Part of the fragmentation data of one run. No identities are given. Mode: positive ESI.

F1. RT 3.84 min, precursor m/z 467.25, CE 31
peak_list = [
    (221.13,25),
    (229.56,70),
    (251.60,88),
    (273.48,113),
    (295.49,64),
    (317.46,40),
    (414.83,50),
    (436.75,53),
    (450.21,1000),
    (458.69,239)
]

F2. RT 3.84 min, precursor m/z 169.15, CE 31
peak_list = [
    (123.15,33),
    (136.96,89),
    (141.13,99),
    (150.09,857),
    (151.11,1000),
    (152.12,24)
]

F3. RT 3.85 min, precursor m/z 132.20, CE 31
peak_list = [
    (86.12,1000)
]

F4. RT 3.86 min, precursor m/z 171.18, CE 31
peak_list = [
    (72.07,123),
    (89.07,1000),
    (125.14,20),
    (152.08,59),
    (153.16,55)
]

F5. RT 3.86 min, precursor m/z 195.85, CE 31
peak_list = [
    (134.26,21),
    (135.26,23),
    (151.13,30),
    (154.13,21),
    (163.87,1000),
    (167.06,24),
    (177.08,91),
    (178.08,69),
    (179.05,28)
]

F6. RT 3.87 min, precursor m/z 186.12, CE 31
peak_list = [
    (110.11,773),
    (123.24,157),
    (139.10,155),
    (149.21,115),
    (151.17,103),
    (154.10,100),
    (157.13,203),
    (167.05,1000),
    (168.27,521),
    (169.09,747)
]

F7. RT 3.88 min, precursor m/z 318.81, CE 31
peak_list = [
    (167.17,239),
    (271.66,262),
    (272.33,495),
    (277.04,122),
    (286.08,188),
    (288.17,147),
    (290.18,158),
    (299.49,215),
    (300.19,1000),
    (301.19,543)
]

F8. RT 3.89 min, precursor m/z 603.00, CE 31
peak_list = [
    (301.15,462),
    (302.02,1000),
    (303.11,509),
    (330.82,122),
    (433.18,109),
    (455.21,196),
    (560.34,192),
    (575.18,110),
    (584.02,274),
    (585.09,390)
]

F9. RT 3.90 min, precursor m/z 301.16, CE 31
peak_list = [
    (132.34,30),
    (133.17,471),
    (134.13,1000),
    (135.10,23),
    (270.27,23),
    (271.25,91)
]

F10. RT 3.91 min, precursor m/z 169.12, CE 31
peak_list = [
    (107.10,23),
    (109.25,21),
    (123.13,43),
    (136.96,145),
    (141.11,144),
    (150.08,920),
    (151.11,1000)
]

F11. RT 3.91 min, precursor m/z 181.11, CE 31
peak_list = [
    (133.08,608),
    (134.11,1000),
    (135.12,240),
    (149.01,372),
    (161.01,25),
    (162.09,36),
    (163.17,84),
    (164.21,22)
]

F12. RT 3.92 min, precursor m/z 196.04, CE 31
peak_list = [
    (149.24,114),
    (150.13,839),
    (163.25,262),
    (163.98,1000),
    (177.05,34),
    (178.07,31)
]

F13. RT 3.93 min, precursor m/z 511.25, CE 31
peak_list = [
    (221.09,92),
    (229.59,151),
    (251.58,115),
    (273.61,144),
    (295.51,112),
    (317.63,78),
    (449.87,78),
    (458.73,129),
    (480.84,105),
    (494.31,1000)
]

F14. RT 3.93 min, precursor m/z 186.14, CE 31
peak_list = [
    (110.14,664),
    (123.14,220),
    (139.11,180),
    (140.16,405),
    (151.11,144),
    (157.05,182),
    (167.10,967),
    (168.23,410),
    (169.04,1000),
    (170.04,118)
]

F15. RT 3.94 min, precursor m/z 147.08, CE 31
peak_list = [
    (85.11,305),
    (86.15,529),
    (100.29,259),
    (101.17,323),
    (115.08,194),
    (118.17,242),
    (119.19,198),
    (128.05,807),
    (129.12,1000),
    (130.16,101)
]

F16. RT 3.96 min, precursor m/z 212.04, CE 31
peak_list = [
    (149.08,496),
    (165.21,164),
    (166.04,248),
    (167.11,173),
    (177.17,175),
    (179.08,264),
    (183.19,293),
    (193.11,850),
    (194.02,1000),
    (195.10,426)
]

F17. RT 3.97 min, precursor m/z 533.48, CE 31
peak_list = [
    (221.05,76),
    (229.63,126),
    (243.04,72),
    (251.62,171),
    (273.50,156),
    (295.67,121),
    (317.66,87),
    (480.83,157),
    (502.72,124),
    (516.26,1000)
]

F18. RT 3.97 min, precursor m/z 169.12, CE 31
peak_list = [
    (107.10,20),
    (109.11,21),
    (123.22,39),
    (137.01,151),
    (141.13,117),
    (150.13,1000),
    (151.13,969)
]

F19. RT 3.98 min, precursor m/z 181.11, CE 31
peak_list = [
    (132.29,45),
    (133.17,642),
    (134.15,1000),
    (135.12,231),
    (148.96,352),
    (162.00,46),
    (163.10,98)
]

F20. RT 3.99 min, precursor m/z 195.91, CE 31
peak_list = [
    (134.14,26),
    (149.07,22),
    (150.12,93),
    (151.14,23),
    (154.18,22),
    (163.26,228),
    (164.00,1000),
    (177.13,79),
    (178.09,65),
    (179.10,23)
]

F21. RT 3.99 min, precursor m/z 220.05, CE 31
peak_list = [
    (126.09,222),
    (173.09,43),
    (174.14,43),
    (187.01,49),
    (187.97,51),
    (189.11,61),
    (192.10,43),
    (201.09,246),
    (202.17,1000),
    (203.11,775)
]

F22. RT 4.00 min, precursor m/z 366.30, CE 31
peak_list = [
    (264.24,92),
    (292.25,41),
    (293.26,68),
    (305.26,46),
    (320.28,1000),
    (321.29,203),
    (322.30,73)
]

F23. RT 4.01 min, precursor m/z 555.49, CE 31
peak_list = [
    (221.17,175),
    (229.57,157),
    (243.09,87),
    (251.72,258),
    (273.65,275),
    (295.70,189),
    (502.89,197),
    (524.87,221),
    (537.80,156),
    (538.41,1000)
]

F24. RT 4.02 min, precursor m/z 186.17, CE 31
peak_list = [
    (88.16,522),
    (110.10,783),
    (123.12,168),
    (139.10,165),
    (140.08,162),
    (153.04,180),
    (157.09,188),
    (167.06,1000),
    (168.24,506),
    (169.07,825)
]

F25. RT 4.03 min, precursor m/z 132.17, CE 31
peak_list = [
    (86.11,1000)
]

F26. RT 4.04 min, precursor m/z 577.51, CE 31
peak_list = [
    (221.18,148),
    (229.65,210),
    (251.56,210),
    (265.16,113),
    (273.56,167),
    (295.42,203),
    (515.80,105),
    (524.87,251),
    (546.94,226),
    (560.37,1000)
]

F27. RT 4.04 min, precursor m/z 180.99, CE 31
peak_list = [
    (123.06,21),
    (132.17,33),
    (133.16,627),
    (134.14,1000),
    (135.11,205),
    (148.98,376),
    (160.98,22),
    (162.06,48),
    (163.11,138)
]

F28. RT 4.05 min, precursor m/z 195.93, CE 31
peak_list = [
    (134.15,51),
    (135.15,44),
    (150.09,37),
    (151.10,41),
    (163.23,227),
    (163.99,1000),
    (167.07,28),
    (177.05,83),
    (178.08,79),
    (179.09,33)
]

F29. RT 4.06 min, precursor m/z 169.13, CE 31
peak_list = [
    (107.11,22),
    (109.21,23),
    (123.14,59),
    (137.01,247),
    (141.19,163),
    (150.14,875),
    (151.13,1000),
    (152.16,28)
]

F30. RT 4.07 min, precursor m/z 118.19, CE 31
peak_list = [
    (72.09,1000),
    (91.06,71),
    (100.07,27)
]

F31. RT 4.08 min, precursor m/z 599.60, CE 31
peak_list = [
    (221.04,178),
    (229.56,142),
    (243.07,114),
    (251.54,187),
    (273.54,177),
    (295.41,141),
    (537.88,91),
    (546.87,191),
    (568.84,240),
    (582.31,1000)
]

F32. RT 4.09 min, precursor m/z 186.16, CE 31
peak_list = [
    (110.05,815),
    (111.20,122),
    (123.16,150),
    (139.10,218),
    (150.88,181),
    (154.08,126),
    (157.11,143),
    (167.05,1000),
    (168.14,478),
    (169.04,897)
]

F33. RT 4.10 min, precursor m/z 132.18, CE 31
peak_list = [
    (86.13,1000)
]

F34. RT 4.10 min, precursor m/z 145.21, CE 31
peak_list = [
    (85.13,1000),
    (86.13,68),
    (98.12,20),
    (99.10,73),
    (101.02,67),
    (103.10,50),
    (127.04,661)
]

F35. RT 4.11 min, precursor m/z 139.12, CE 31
peak_list = [
    (69.09,1000),
    (81.08,21),
    (83.06,115),
    (93.14,25),
    (95.18,79),
    (97.09,54),
    (107.11,42),
    (111.22,28),
    (121.11,478),
    (139.19,63)
]

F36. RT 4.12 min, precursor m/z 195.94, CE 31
peak_list = [
    (134.17,1000),
    (135.14,481),
    (136.13,68),
    (163.30,22),
    (164.00,131)
]

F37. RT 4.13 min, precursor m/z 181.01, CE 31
peak_list = [
    (132.35,53),
    (133.14,620),
    (134.13,1000),
    (135.06,200),
    (148.97,209),
    (161.04,21),
    (162.09,46),
    (163.09,77)
]

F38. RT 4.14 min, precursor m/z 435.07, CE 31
peak_list = [
    (423.65,1000)
]

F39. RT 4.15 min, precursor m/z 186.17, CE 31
peak_list = [
    (110.07,785),
    (123.16,184),
    (139.22,154),
    (151.06,126),
    (153.03,130),
    (153.97,131),
    (157.07,212),
    (167.07,1000),
    (168.22,449),
    (169.03,960)
]

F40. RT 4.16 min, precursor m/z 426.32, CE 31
peak_list = [
    (306.28,25),
    (324.24,89),
    (365.29,38),
    (380.31,1000),
    (381.30,237),
    (382.33,145),
    (383.31,29)
]

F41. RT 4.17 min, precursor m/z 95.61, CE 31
peak_list = [
    (62.85,77),
    (67.20,1000),
    (68.16,183),
    (95.21,59),
    (95.91,95)
]

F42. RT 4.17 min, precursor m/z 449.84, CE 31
peak_list = [
    (404.26,24),
    (438.29,1000)
]

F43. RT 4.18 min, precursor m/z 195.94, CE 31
peak_list = [
    (134.16,171),
    (135.13,107),
    (151.08,26),
    (163.27,108),
    (163.95,1000),
    (177.14,60),
    (178.11,57),
    (179.06,25)
]

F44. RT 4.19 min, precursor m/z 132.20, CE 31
peak_list = [
    (86.09,1000)
]

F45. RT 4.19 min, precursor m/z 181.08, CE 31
peak_list = [
    (132.20,34),
    (133.13,600),
    (134.13,1000),
    (135.12,185),
    (148.94,306),
    (162.09,42),
    (163.15,79)
]

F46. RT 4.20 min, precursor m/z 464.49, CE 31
peak_list = [
    (453.02,1000)
]

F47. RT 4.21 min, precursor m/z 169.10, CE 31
peak_list = [
    (107.19,30),
    (109.12,36),
    (123.15,83),
    (136.94,359),
    (141.15,181),
    (150.10,971),
    (151.09,1000),
    (152.17,33)
]

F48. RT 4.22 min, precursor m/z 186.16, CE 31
peak_list = [
    (110.09,903),
    (123.17,148),
    (139.16,151),
    (153.06,506),
    (154.04,152),
    (155.10,437),
    (157.13,220),
    (167.06,1000),
    (168.27,535),
    (169.05,903)
]

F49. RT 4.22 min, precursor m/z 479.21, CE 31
peak_list = [
    (273.61,25),
    (291.29,21),
    (320.44,26),
    (335.19,21),
    (467.66,1000)
]

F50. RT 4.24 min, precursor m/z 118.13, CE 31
peak_list = [
    (72.09,1000),
    (85.09,22),
    (100.09,30)
]

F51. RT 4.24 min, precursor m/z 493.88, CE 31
peak_list = [
    (221.14,21),
    (251.51,22),
    (273.65,23),
    (320.56,27),
    (335.27,27),
    (349.77,24),
    (364.59,22),
    (476.49,23),
    (482.35,1000)
]

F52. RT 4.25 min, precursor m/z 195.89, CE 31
peak_list = [
    (134.15,104),
    (135.11,82),
    (149.19,50),
    (151.05,86),
    (163.20,226),
    (164.00,1000),
    (167.07,40),
    (177.12,146),
    (178.05,133),
    (179.07,50)
]

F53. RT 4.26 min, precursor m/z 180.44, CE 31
peak_list = [
    (132.28,43),
    (133.17,603),
    (134.14,1000),
    (135.12,177),
    (149.02,37),
    (160.98,21),
    (162.03,49),
    (163.05,116)
]

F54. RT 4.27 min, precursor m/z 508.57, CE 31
peak_list = [
    (221.16,31),
    (251.50,27),
    (273.61,30),
    (295.43,22),
    (305.91,28),
    (320.51,31),
    (335.14,36),
    (349.89,29),
    (364.54,24),
    (497.01,1000)
]

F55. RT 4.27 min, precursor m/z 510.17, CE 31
peak_list = [
    (229.69,31),
    (251.82,34),
    (273.78,36),
    (306.02,27),
    (335.25,31),
    (350.02,32),
    (364.50,26),
    (488.35,30),
    (497.31,1000),
    (498.53,203)
]

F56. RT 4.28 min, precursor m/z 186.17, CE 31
peak_list = [
    (110.04,843),
    (123.15,206),
    (139.10,216),
    (149.13,132),
    (153.07,165),
    (154.08,150),
    (157.11,211),
    (167.09,959),
    (168.17,590),
    (169.03,1000)
]

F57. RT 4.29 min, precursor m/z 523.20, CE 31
peak_list = [
    (251.57,34),
    (273.56,46),
    (295.45,29),
    (305.80,37),
    (320.56,35),
    (335.14,57),
    (349.87,45),
    (364.45,32),
    (502.68,36),
    (511.68,1000)
]

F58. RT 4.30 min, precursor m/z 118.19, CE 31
peak_list = [
    (57.11,31),
    (72.11,1000),
    (85.12,35),
    (100.06,25)
]

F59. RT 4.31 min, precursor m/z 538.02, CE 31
peak_list = [
    (221.15,50),
    (229.54,45),
    (251.66,55),
    (291.11,50),
    (295.48,49),
    (320.47,51),
    (335.10,56),
    (349.80,46),
    (364.49,50),
    (526.36,1000)
]

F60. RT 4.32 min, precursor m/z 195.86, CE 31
peak_list = [
    (134.11,43),
    (135.11,41),
    (151.16,62),
    (154.17,37),
    (163.26,177),
    (164.01,1000),
    (167.12,50),
    (177.05,115),
    (178.09,115),
    (179.11,332)
]

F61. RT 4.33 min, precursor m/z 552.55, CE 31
peak_list = [
    (221.08,55),
    (251.75,64),
    (273.48,71),
    (305.88,72),
    (320.46,65),
    (335.09,63),
    (349.76,63),
    (517.38,55),
    (532.05,60),
    (540.98,1000)
]

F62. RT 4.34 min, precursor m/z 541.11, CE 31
peak_list = [
    (177.05,333),
    (199.13,419),
    (221.16,1000),
    (243.28,444),
    (264.93,501),
    (270.78,345),
    (285.57,648),
    (300.08,517),
    (314.72,412),
    (528.26,684)
]

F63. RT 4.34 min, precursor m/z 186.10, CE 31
peak_list = [
    (110.11,727),
    (123.18,121),
    (126.13,101),
    (139.11,155),
    (149.23,97),
    (153.06,132),
    (156.97,203),
    (167.09,1000),
    (168.13,455),
    (169.08,638)
]

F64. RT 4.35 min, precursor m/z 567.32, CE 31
peak_list = [
    (251.47,84),
    (273.67,91),
    (295.48,77),
    (305.82,84),
    (335.27,84),
    (349.84,76),
    (364.29,67),
    (532.07,66),
    (546.81,105),
    (555.73,1000)
]

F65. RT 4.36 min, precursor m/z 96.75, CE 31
peak_list = [
    (54.16,22),
    (55.15,731),
    (67.16,82),
    (69.10,963),
    (69.78,21),
    (79.14,1000)
]

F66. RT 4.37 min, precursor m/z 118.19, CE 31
peak_list = [
    (57.16,25),
    (72.10,1000),
    (85.18,25),
    (100.09,30)
]

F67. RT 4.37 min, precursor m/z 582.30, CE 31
peak_list = [
    (221.21,81),
    (229.66,89),
    (251.61,84),
    (273.76,76),
    (295.46,74),
    (320.54,87),
    (349.88,77),
    (546.79,91),
    (561.43,80),
    (570.44,1000)
]

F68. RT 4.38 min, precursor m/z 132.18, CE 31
peak_list = [
    (86.12,1000)
]

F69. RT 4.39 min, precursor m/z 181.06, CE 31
peak_list = [
    (132.10,34),
    (133.17,628),
    (134.11,1000),
    (135.09,238),
    (148.97,246),
    (161.08,23),
    (162.08,52),
    (163.09,98)
]

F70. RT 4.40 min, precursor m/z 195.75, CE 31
peak_list = [
    (89.13,90),
    (135.24,114),
    (149.13,94),
    (151.03,191),
    (154.24,90),
    (163.04,420),
    (163.99,1000),
    (167.07,140),
    (177.14,400),
    (178.11,333)
]

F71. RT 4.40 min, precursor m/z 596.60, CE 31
peak_list = [
    (221.18,133),
    (251.50,130),
    (273.58,92),
    (295.58,95),
    (305.95,110),
    (320.50,131),
    (349.81,98),
    (555.44,95),
    (561.35,124),
    (585.07,1000)
]

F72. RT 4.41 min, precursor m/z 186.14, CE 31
peak_list = [
    (110.10,841),
    (111.17,101),
    (123.20,113),
    (139.17,140),
    (149.25,162),
    (153.05,158),
    (157.12,235),
    (167.08,1000),
    (168.17,331),
    (169.04,724)
]

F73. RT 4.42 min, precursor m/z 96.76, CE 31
peak_list = [
    (55.12,694),
    (67.07,66),
    (68.51,189),
    (69.15,914),
    (79.07,1000),
    (97.13,111)
]

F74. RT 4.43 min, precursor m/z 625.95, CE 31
peak_list = [
    (221.08,228),
    (229.56,199),
    (251.70,207),
    (273.55,187),
    (295.57,200),
    (305.91,160),
    (320.55,179),
    (349.72,211),
    (605.51,276),
    (614.38,1000)
]

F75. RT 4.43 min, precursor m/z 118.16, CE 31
peak_list = [
    (57.05,23),
    (72.10,1000),
    (85.06,29),
    (100.08,28)
]

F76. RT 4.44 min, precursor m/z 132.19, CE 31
peak_list = [
    (86.15,1000)
]

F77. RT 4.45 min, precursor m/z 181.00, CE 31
peak_list = [
    (132.09,34),
    (133.17,663),
    (134.12,1000),
    (135.13,211),
    (148.99,300),
    (162.06,47),
    (163.07,105)
]

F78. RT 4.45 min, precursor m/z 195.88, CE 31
peak_list = [
    (133.11,37),
    (149.17,32),
    (151.04,102),
    (154.17,29),
    (163.26,217),
    (163.98,1000),
    (167.07,42),
    (177.08,116),
    (178.05,122),
    (179.13,41)
]

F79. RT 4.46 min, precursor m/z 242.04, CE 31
peak_list = [
    (225.19,1000)
]

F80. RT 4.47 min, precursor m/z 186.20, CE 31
peak_list = [
    (110.11,968),
    (123.16,238),
    (139.15,198),
    (153.05,203),
    (154.13,310),
    (157.08,232),
    (158.16,159),
    (167.11,1000),
    (168.32,504),
    (169.05,886)
]

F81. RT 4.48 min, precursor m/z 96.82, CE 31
peak_list = [
    (55.09,857),
    (67.19,38),
    (69.18,756),
    (79.16,1000)
]

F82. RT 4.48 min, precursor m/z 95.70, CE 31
peak_list = [
    (66.98,1000),
    (68.26,321),
    (72.37,96),
    (79.14,72),
    (81.18,95)
]

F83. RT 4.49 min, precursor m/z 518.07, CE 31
peak_list = [
    (270.82,657),
    (285.39,760),
    (295.51,666),
    (305.98,691),
    (361.66,722),
    (405.85,656),
    (416.54,611),
    (487.23,649),
    (498.79,769),
    (504.85,1000)
]

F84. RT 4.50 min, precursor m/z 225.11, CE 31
peak_list = [
    (119.14,65),
    (133.13,1000),
    (134.17,71),
    (161.15,407),
    (162.16,38),
    (165.10,97),
    (174.14,200),
    (189.13,55),
    (207.07,505),
    (208.17,48)
]

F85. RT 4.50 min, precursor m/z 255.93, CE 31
peak_list = [
    (209.05,137),
    (210.10,176),
    (211.08,152),
    (222.90,371),
    (224.08,153),
    (226.99,214),
    (237.19,1000),
    (238.15,275),
    (239.12,138),
    (256.10,117)
]

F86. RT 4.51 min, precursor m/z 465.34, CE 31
peak_list = [
    (287.16,702),
    (288.23,339),
    (315.19,612),
    (418.50,772),
    (420.23,299),
    (421.33,334),
    (433.24,335),
    (434.47,421),
    (446.31,780),
    (447.28,1000)
]

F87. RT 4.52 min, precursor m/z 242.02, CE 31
peak_list = [
    (225.10,1000)
]

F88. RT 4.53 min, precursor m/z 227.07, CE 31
peak_list = [
    (133.16,430),
    (134.15,427),
    (161.15,143),
    (162.18,208),
    (166.16,39),
    (174.13,62),
    (175.14,110),
    (195.11,215),
    (208.10,312),
    (209.15,1000)
]

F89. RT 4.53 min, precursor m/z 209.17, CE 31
peak_list = [
    (133.11,108),
    (134.13,1000),
    (135.11,245)
]

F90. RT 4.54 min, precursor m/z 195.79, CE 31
peak_list = [
    (135.17,201),
    (137.10,124),
    (139.15,133),
    (149.07,171),
    (151.06,1000),
    (163.10,628),
    (163.99,934),
    (167.07,185),
    (177.07,638),
    (178.02,363)
]

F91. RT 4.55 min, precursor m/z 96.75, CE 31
peak_list = [
    (55.08,884),
    (67.12,97),
    (67.81,23),
    (69.13,1000),
    (70.16,23),
    (79.05,913)
]

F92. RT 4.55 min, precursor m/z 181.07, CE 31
peak_list = [
    (132.30,42),
    (133.17,589),
    (134.15,1000),
    (135.10,212),
    (149.08,316),
    (162.02,47),
    (163.07,80)
]

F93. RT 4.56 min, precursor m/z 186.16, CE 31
peak_list = [
    (110.11,1000),
    (111.16,106),
    (126.19,125),
    (139.11,156),
    (140.29,132),
    (153.06,149),
    (157.16,162),
    (167.09,959),
    (168.07,335),
    (169.02,523)
]

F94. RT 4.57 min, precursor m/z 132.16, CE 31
peak_list = [
    (86.09,1000)
]

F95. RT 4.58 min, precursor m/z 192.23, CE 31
peak_list = [
    (100.07,20),
    (119.05,1000),
    (120.16,68)
]

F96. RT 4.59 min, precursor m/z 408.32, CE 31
peak_list = [
    (173.09,235),
    (253.15,73),
    (288.22,159),
    (306.22,407),
    (307.22,58),
    (316.19,156),
    (334.15,92),
    (345.23,88),
    (362.28,1000),
    (363.36,161)
]

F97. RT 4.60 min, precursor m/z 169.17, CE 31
peak_list = [
    (107.18,49),
    (109.05,54),
    (123.12,150),
    (125.05,29),
    (136.94,797),
    (140.36,30),
    (141.10,297),
    (150.16,763),
    (151.09,1000),
    (152.09,57)
]

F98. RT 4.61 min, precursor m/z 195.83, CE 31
peak_list = [
    (135.10,28),
    (149.10,27),
    (151.09,150),
    (154.19,24),
    (163.23,286),
    (163.99,1000),
    (167.11,30),
    (177.06,77),
    (178.10,107),
    (179.11,29)
]

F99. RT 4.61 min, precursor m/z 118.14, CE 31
peak_list = [
    (72.10,1000),
    (85.08,26),
    (100.15,32)
]

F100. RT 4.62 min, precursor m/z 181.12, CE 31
peak_list = [
    (132.33,56),
    (133.15,588),
    (134.14,1000),
    (135.18,240),
    (148.97,313),
    (161.01,29),
    (162.05,42),
    (163.06,69)
]

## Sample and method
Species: Rattus norvegicus
MS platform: Thermo Q Exactive Orbitrap
Run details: method: positive mode, reversed phase C18-PFP; material: brain tissue; chromatography: Reversed phase; ACE Excel 2 C18-PFP (100 x 2.1mm, 2um)
Study: Cocaine administration and withdrawal
